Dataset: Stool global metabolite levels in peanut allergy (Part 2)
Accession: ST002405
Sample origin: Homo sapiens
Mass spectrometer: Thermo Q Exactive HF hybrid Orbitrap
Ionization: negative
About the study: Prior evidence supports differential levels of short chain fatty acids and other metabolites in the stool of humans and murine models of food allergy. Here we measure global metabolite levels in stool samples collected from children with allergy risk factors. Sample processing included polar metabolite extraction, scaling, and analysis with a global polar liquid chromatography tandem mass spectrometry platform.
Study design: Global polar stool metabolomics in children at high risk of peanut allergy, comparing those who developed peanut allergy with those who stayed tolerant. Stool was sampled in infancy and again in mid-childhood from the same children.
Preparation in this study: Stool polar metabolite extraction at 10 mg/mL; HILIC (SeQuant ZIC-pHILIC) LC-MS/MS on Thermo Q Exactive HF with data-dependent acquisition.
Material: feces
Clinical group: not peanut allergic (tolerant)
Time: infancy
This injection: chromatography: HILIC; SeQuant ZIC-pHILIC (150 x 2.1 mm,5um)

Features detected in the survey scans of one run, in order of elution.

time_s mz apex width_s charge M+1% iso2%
798 114.055 3.2e4 36 - - -
800 98.024 1.0e5 13 - - -
800 165.019 7.6e4 11 1 10 -
800 161.045 6.6e4 45 - - -
801 280.046 2.8e4 15 1 16 -
802 184.968 4.4e4 15 - - -
802 102.055 3.6e4 24 - - -
804 143.071 2.8e4 14 - - -
805 134.960 4.8e4 33 - - -
805 140.965 2.9e4 26 - - -
806 105.935 3.6e4 16 - - -
809 179.056 5.1e4 20 - - -
809 92.020 4.9e4 19 - - -
809 217.035 4.4e4 15 - - -
810 103.998 3.1e4 25 - - -
810 217.119 3.1e4 15 - - -
812 191.019 1.5e5 13 1 4 -
812 245.125 9.7e4 14 1 11 4
812 134.960 3.8e4 12 - - -
813 185.009 1.1e5 14 1 7 -
813 94.963 4.2e4 33 - - -
813 253.980 4.1e4 16 - - -
815 105.935 3.7e4 17 - - -
817 94.996 3.4e4 22 - - -
817 152.986 3.1e4 11 - - -
817 355.051 3.1e4 17 - - -
819 93.000 4.6e4 82 - - -
819 89.038 4.1e4 9 - - -
819 115.039 3.0e4 10 - - -
820 103.998 3.2e4 14 - - -
820 93.018 2.9e4 14 - - -
820 319.114 2.8e4 24 - - -
821 101.023 5.4e4 53 - - -
821 123.901 3.5e4 13 - - -
822 142.998 4.7e4 15 - - -
822 143.071 3.5e4 39 - - -
824 96.976 4.6e4 20 - - -
824 195.992 3.3e4 11 - - -
825 195.991 3.1e4 14 - - -
826 317.146 5.4e4 15 1 11 -
826 94.963 4.3e4 13 - - -
826 89.008 4.1e4 13 - - -
829 76.969 5.3e4 647 - - -
830 102.055 3.2e4 19 - - -
830 307.162 2.9e4 32 - - -
831 94.996 4.0e4 13 - - -
831 123.901 3.4e4 25 - - -
831 140.965 3.1e4 20 - - -
831 157.134 3.0e4 23 - - -
832 213.007 1.8e5 27 - - -
832 285.132 1.5e5 14 1 10 -
832 425.094 7.4e4 16 1 14 -
832 245.170 3.8e4 24 - - -
832 129.055 3.4e4 35 - - -
832 258.029 3.1e4 14 - - -
834 122.967 1.4e5 74 - - -
835 359.119 2.9e4 29 - - -
836 74.993 7.0e4 63 - - -
837 114.055 2.9e4 20 - - -
839 175.061 3.4e4 37 - - -
839 103.998 3.3e4 18 - - -
840 157.123 1.4e5 59 - - -
840 105.935 3.9e4 27 - - -
840 353.072 3.5e4 30 - - -
844 115.039 3.5e4 8 - - -
844 111.019 2.9e4 20 - - -
845 96.976 5.0e4 9 - - -
846 228.932 1.1e5 94 - - -
846 294.903 5.1e4 96 - - -
846 128.035 3.2e4 32 - - -
846 102.055 3.1e4 17 - - -
848 156.943 1.1e5 109 - - -
848 140.965 3.7e4 51 - - -
848 143.071 3.5e4 23 1 7 -
848 229.035 3.1e4 15 - - -
849 162.960 1.0e5 101 - - -
849 74.993 7.4e4 16 - - -
849 115.039 3.0e4 10 - - -
850 166.957 1.7e5 138 - - -
850 130.087 1.3e5 123 1 5 -
850 222.914 6.0e4 111 - - -
850 96.976 4.5e4 6 - - -
850 133.014 3.0e4 14 - - -
850 94.962 3.0e4 4 - - -
852 122.967 1.5e5 41 - - -
853 103.998 3.2e4 19 - - -
855 203.056 5.1e4 11 - - -
855 93.018 2.9e4 24 - - -
856 203.103 8.0e4 13 1 13 -
857 180.958 2.9e4 55 - - -
859 89.038 3.7e4 14 - - -
860 92.021 5.1e4 71 - - -
860 129.055 3.5e4 46 - - -
861 115.039 3.1e4 12 - - -
861 243.018 3.1e4 16 - - -
861 80.964 2.8e4 93 - - -
863 94.996 3.7e4 34 - - -
863 151.039 3.2e4 57 - - -
865 307.151 3.7e4 21 - - -
866 168.981 7.1e4 14 - - -
866 102.055 3.0e4 16 - - -
868 241.002 3.3e4 16 - - -
869 184.967 7.6e4 78 - - -
870 187.024 1.7e5 12 1 4 -
870 665.215 5.2e4 38 1 28 8
870 96.976 5.1e4 18 - - -
870 114.055 3.0e4 30 - - -
873 303.131 6.8e4 15 1 12 -
874 89.008 4.4e4 26 - - -
874 94.963 3.9e4 22 - - -
874 123.901 3.1e4 29 - - -
875 115.039 2.9e4 12 - - -
877 74.993 7.9e4 30 - - -
878 143.118 3.0e4 21 - - -
879 369.067 1.1e5 17 1 12 -
881 101.023 4.7e4 14 - - -
881 105.935 4.5e4 34 - - -
881 134.960 4.3e4 12 - - -
881 94.996 3.9e4 22 - - -
881 128.035 3.3e4 39 - - -
881 103.998 3.0e4 39 - - -
882 122.967 1.4e5 6 - - -
882 96.976 5.8e4 12 - - -
882 115.039 3.2e4 9 - - -
882 93.018 3.2e4 17 - - -
883 115.076 1.4e5 144 - - -
883 246.062 4.4e4 17 1 8 -
886 91.039 9.8e4 106 - - -
886 140.965 3.2e4 32 - - -
889 235.953 8.7e4 59 - - -
889 96.976 6.1e4 7 - - -
889 101.023 4.9e4 13 - - -
889 134.960 4.9e4 9 - - -
889 264.899 2.8e4 10 - - -
891 96.942 8.5e4 5 - - -
891 439.073 4.1e4 4 - - -
891 259.013 3.8e4 10 - - -
891 263.041 3.7e4 6 - - -
891 149.009 3.4e4 6 - - -
892 241.002 7.7e4 8 - - -
892 205.035 3.3e4 8 - - -
892 115.039 3.1e4 16 - - -
894 270.925 6.8e4 8 - - -
894 252.914 6.5e4 8 - - -
894 318.997 6.4e4 14 - - -
894 93.000 4.1e4 13 - - -
894 221.030 3.8e4 9 - - -
895 96.975 1.6e5 5 - - -
895 152.917 6.9e4 22 - - -
895 129.055 4.9e4 29 - - -
895 151.039 3.5e4 18 - - -
895 123.901 3.3e4 12 - - -
895 254.856 2.9e4 17 - - -
896 194.878 2.0e5 5 - - -
896 130.087 1.4e5 298 - - -
896 114.055 5.1e4 12 - - -
896 218.905 4.9e4 14 - - -
896 105.935 4.3e4 32 - - -
896 94.963 4.2e4 24 - - -
896 93.018 3.9e4 17 - - -
896 128.035 3.5e4 24 - - -
896 136.939 3.2e4 9 - - -
896 135.045 3.1e4 18 - - -
896 91.005 3.0e4 26 - - -
898 456.808 1.0e5 12 - - -
898 254.894 1.0e5 9 - - -
898 97.958 9.4e4 8 - - -
898 180.942 9.0e4 17 - - -
898 176.916 6.3e4 9 - - -
898 89.008 5.3e4 23 - - -
899 336.859 1.9e5 13 - - -
899 314.877 1.6e5 12 - - -
899 143.071 5.3e4 49 - - -
899 283.264 5.2e4 155 - - -
899 151.039 4.5e4 9 - - -
899 103.998 4.5e4 28 - - -
899 134.960 4.2e4 10 - - -
899 576.757 4.1e4 12 - - -
899 236.938 4.0e4 12 - - -
899 232.874 3.9e4 13 - - -
899 102.055 3.7e4 32 - - -
899 330.842 3.2e4 10 - - -
900 434.826 6.3e4 10 - - -
900 136.952 4.7e4 19 - - -
900 338.854 2.8e4 13 - - -
901 168.963 1.5e5 15 - - -
901 194.975 1.5e5 10 - - -
901 93.000 4.7e4 13 - - -
901 115.039 4.2e4 24 - - -
901 91.036 2.8e4 6 - - -
903 238.891 1.3e5 19 - - -
903 97.958 8.0e4 5 - - -
903 92.021 5.6e4 68 - - -
903 478.790 4.9e4 14 - - -
903 145.050 3.1e4 44 - - -
903 135.044 3.0e4 5 - - -
904 190.971 7.4e4 10 - - -
904 358.840 6.1e4 18 - - -
904 143.118 4.7e4 18 - - -
904 136.939 3.2e4 19 - - -
